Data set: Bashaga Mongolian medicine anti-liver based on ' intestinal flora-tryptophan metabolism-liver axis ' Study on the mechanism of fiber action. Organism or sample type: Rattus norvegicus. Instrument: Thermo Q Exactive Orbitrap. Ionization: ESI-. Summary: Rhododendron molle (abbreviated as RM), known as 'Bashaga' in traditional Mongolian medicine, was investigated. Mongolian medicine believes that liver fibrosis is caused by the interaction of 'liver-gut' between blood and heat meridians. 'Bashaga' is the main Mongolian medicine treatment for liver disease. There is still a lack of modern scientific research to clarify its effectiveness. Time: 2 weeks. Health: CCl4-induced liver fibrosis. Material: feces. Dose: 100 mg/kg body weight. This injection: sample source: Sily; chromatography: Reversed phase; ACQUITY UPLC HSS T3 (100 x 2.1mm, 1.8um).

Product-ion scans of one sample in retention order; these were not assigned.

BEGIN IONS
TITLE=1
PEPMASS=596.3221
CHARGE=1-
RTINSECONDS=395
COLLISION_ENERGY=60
118.0285 32
132.0439 22
160.0393 100
162.0543 21
260.9364 16
END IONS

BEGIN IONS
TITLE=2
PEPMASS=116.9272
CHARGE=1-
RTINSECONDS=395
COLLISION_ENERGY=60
92.3437 1
99.9244 100
100.9245 9
116.9272 13
END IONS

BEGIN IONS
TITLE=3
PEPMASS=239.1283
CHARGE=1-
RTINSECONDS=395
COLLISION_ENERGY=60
55.9548 8
61.9869 38
74.9374 8
80.0256 10
95.0487 36
101.9233 100
103.8886 8
128.1109 9
139.0386 62
162.9035 9
END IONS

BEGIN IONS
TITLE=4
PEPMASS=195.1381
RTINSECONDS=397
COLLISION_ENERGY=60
61.9869 20
103.9187 100
160.8409 28
195.1391 2
END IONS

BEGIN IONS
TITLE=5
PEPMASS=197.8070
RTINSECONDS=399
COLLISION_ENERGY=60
61.9869 43
63.0664 3
103.9186 8
104.9189 6
160.8407 42
162.8378 100
END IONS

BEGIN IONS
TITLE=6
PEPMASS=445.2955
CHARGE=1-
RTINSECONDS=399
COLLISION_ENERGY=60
55.0173 100
65.0568 79
73.9964 80
88.0901 81
183.1861 99
228.8074 90
253.1165 99
END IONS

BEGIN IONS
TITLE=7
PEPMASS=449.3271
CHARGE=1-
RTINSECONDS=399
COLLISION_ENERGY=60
72.0733 73
78.0252 94
137.8782 74
238.0318 100
442.2299 86
END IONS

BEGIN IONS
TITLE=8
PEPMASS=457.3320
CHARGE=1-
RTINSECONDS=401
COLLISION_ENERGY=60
181.0340 48
217.7826 50
240.0524 49
257.8130 50
457.3293 100
END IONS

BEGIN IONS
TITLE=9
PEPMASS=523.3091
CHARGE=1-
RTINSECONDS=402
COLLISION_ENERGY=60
78.9574 4
79.9559 100
95.9507 15
96.9584 20
END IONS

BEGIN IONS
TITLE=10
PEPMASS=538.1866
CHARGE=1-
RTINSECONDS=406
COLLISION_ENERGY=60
61.9869 8
63.8980 4
78.9574 100
79.9557 6
96.9586 26
363.2995 6
END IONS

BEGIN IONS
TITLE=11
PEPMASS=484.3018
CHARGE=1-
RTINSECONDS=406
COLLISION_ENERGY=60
61.9869 100
193.9270 2
229.0593 2
307.1353 2
366.1664 2
441.7972 2
END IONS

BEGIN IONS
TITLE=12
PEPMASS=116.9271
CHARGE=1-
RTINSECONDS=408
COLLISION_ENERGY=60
99.9243 100
100.9245 10
116.9272 15
END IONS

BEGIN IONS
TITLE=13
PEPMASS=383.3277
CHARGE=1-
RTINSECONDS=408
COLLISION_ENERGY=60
58.8502 57
58.9420 49
87.3497 63
91.4817 64
92.3428 100
94.4540 70
138.0630 55
150.3947 57
261.5568 71
END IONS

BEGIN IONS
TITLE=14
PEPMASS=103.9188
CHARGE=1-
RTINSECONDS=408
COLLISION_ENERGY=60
51.3155 18
56.4000 18
59.8304 21
61.7493 20
63.2567 20
63.8366 20
72.2638 25
75.1302 22
86.1564 23
87.9238 53
91.2501 24
96.0259 28
103.9188 100
END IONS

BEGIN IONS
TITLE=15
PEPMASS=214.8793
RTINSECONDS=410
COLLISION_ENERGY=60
61.9869 55
122.8928 100
123.8933 1
144.0078 9
END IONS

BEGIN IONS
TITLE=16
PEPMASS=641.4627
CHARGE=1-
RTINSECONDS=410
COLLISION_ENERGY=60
61.9870 100
79.9888 66
171.9886 86
178.1757 78
287.1602 84
END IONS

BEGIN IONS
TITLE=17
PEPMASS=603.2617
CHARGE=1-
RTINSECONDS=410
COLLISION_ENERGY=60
53.8390 15
61.9868 44
64.3564 16
74.6096 18
92.3424 100
93.3463 17
136.1459 19
142.5303 20
408.1480 18
END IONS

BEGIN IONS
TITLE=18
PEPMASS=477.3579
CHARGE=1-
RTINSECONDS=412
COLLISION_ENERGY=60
117.9848 94
209.0688 85
280.2400 94
289.0142 87
330.8661 100
390.9807 99
END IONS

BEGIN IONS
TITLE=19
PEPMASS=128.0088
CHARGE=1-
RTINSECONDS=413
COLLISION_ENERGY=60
61.8501 89
66.5135 84
68.9501 73
69.4235 100
74.6986 77
78.2797 91
84.6552 90
84.6604 92
90.3462 95
END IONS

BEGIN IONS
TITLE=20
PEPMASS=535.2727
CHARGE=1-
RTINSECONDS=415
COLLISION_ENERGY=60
59.9805 6
79.9559 100
83.0486 28
95.9506 33
96.9584 42
118.8376 6
131.9053 7
146.1562 6
163.0056 10
225.2524 7
234.2627 6
293.2112 6
296.2686 6
373.1133 7
END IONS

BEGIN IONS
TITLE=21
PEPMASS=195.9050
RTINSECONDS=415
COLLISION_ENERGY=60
61.9869 20
88.8618 1
103.9187 100
104.9192 1
160.8407 47
END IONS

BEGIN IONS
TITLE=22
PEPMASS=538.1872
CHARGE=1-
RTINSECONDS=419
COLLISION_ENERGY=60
62.9623 5
78.9575 100
79.9559 14
96.9588 39
99.9241 6
116.8874 3
155.2050 4
179.0117 4
248.7748 4
271.8986 4
END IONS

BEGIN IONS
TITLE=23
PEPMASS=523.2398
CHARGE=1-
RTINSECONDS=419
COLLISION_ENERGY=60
61.9869 88
78.9575 100
79.9556 9
110.8464 8
287.8902 9
333.3684 10
395.0669 9
401.3213 10
425.3294 9
497.1151 11
END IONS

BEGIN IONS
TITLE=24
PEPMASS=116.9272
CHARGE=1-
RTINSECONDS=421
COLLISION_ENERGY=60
99.9244 100
100.9245 10
116.9272 16
END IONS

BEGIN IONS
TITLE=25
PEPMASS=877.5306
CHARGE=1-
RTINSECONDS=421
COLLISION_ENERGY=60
61.9867 12
78.9575 100
79.9564 13
86.0009 14
180.8529 14
286.8833 15
500.1447 15
521.0750 19
590.3910 16
596.0062 15
868.7419 14
END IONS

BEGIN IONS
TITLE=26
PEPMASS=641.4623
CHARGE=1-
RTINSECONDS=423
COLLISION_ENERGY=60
60.9003 17
65.8134 21
69.8417 18
92.3437 100
109.0730 23
160.4421 24
182.6569 23
182.6729 19
521.0692 28
END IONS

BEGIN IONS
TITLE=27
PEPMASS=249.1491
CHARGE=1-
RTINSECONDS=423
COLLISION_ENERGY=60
61.9869 100
76.0909 24
78.0938 22
194.9599 27
END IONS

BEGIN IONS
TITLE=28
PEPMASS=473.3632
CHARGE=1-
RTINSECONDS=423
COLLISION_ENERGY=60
55.0236 68
79.9558 100
113.9530 81
316.3828 90
396.8102 85
END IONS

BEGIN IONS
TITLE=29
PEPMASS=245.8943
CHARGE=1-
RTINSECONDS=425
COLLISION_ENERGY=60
61.9869 100
83.1115 1
91.9195 3
99.9245 2
129.0856 1
161.1591 2
176.8792 1
192.1139 1
END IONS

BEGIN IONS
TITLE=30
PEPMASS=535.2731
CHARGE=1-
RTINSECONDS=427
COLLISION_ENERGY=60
56.9003 21
61.9868 26
65.9766 16
79.9558 100
95.9507 22
96.9585 45
162.0258 18
357.8964 18
373.3243 26
466.5581 24
521.1155 27
END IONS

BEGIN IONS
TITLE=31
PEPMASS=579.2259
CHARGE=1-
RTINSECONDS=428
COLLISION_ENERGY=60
61.9868 100
79.8709 60
119.0658 73
187.0960 78
289.3129 88
331.9184 74
494.7256 68
END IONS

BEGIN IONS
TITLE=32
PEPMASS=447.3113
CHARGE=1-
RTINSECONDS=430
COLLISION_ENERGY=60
52.3838 14
63.9365 20
65.4800 17
68.2184 19
92.3445 100
160.9163 19
200.5500 22
323.1659 22
END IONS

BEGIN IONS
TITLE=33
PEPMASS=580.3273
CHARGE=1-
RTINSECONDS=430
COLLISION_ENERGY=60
61.9868 4
103.8521 3
116.0491 100
117.0525 4
130.8655 4
131.0361 22
144.0441 68
146.0601 14
162.0545 4
228.8337 3
END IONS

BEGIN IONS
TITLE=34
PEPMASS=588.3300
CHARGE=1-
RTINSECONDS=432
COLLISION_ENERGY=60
59.0806 51
61.9868 69
69.0646 42
69.0687 50
78.9575 100
148.8517 52
149.0734 55
220.2359 57
298.1927 55
345.9160 57
504.4384 60
521.0786 68
522.4772 52
END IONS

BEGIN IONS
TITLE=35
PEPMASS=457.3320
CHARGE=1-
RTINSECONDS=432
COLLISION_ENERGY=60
51.9719 22
54.3235 22
62.0352 20
63.6160 25
73.2695 20
92.3392 44
92.3451 47
105.2965 22
119.3665 25
136.3114 25
142.1998 25
162.6411 25
457.3298 100
END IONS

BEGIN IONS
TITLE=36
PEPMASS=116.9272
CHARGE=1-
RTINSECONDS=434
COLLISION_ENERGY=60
99.9243 100
100.9245 11
116.9271 16
END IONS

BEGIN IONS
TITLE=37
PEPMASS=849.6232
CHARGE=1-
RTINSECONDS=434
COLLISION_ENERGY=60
65.0897 15
69.0331 27
83.0487 39
101.8792 19
355.2627 25
383.1048 20
391.2841 79
457.3323 100
655.4132 22
END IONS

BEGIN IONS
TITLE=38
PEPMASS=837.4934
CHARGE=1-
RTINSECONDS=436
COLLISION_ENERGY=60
74.9523 25
87.9238 49
103.9188 100
106.9420 17
341.2050 10
437.9042 10
445.2031 15
521.1648 12
END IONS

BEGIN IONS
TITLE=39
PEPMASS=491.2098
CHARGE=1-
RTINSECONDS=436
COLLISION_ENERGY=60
61.9869 6
87.9234 1
99.9244 97
100.9244 4
100.9321 10
103.9190 1
115.9193 34
116.9272 100
117.9277 5
445.2053 1
491.2119 1
END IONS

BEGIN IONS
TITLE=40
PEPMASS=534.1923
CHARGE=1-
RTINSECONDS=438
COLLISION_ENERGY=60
61.9496 45
79.9559 84
96.9587 100
136.1669 54
201.7926 61
316.2765 66
486.1345 64
519.7527 61
END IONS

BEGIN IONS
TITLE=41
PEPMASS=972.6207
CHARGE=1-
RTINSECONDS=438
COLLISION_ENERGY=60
116.0492 100
123.9824 7
131.0370 8
144.0441 75
146.0598 36
165.9978 8
208.8193 7
467.6536 7
END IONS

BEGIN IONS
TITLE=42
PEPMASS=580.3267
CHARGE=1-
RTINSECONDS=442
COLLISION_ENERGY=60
61.9868 56
116.0492 100
144.0443 48
167.9585 14
248.7928 12
END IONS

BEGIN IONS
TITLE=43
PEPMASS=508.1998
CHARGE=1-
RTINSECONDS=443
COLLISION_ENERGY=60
61.9869 100
78.9381 58
96.9584 80
99.9242 76
101.9292 53
105.9575 55
215.9906 60
END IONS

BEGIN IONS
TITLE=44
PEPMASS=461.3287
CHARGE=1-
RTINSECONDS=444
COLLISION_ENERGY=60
54.4041 14
56.2421 16
63.7821 15
63.8221 15
85.5770 15
92.3418 100
94.0973 17
102.6890 15
106.3329 16
215.3911 22
225.2098 19
393.5693 19
END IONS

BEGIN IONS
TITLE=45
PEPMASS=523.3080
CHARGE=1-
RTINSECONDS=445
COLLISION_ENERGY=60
61.9868 17
78.9573 36
79.9557 75
96.9585 100
END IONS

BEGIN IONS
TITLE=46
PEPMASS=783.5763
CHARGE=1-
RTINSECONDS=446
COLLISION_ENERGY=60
160.9381 77
359.1396 79
391.2869 100
461.6801 70
521.1353 85
583.6845 80
END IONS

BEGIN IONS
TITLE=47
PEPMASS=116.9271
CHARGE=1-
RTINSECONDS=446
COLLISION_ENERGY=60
99.9243 100
100.9244 12
116.9272 14
END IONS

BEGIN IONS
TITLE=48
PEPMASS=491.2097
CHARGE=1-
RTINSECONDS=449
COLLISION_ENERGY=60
74.9523 81
103.9182 100
407.9070 82
478.3352 76
END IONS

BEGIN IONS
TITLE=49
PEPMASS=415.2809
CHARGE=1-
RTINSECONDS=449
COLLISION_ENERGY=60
72.0438 14
74.0234 18
87.0548 100
99.0549 62
115.1254 16
267.2068 15
END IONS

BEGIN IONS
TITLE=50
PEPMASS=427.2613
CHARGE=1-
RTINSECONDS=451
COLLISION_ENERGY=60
92.3409 100
92.3459 41
132.9246 31
140.4963 34
143.8512 32
158.6547 32
170.2743 34
298.4903 34
END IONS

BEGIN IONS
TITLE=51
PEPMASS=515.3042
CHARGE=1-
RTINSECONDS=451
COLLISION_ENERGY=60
56.0466 7
85.0501 8
96.9586 100
260.1954 12
319.0208 10
351.1661 10
END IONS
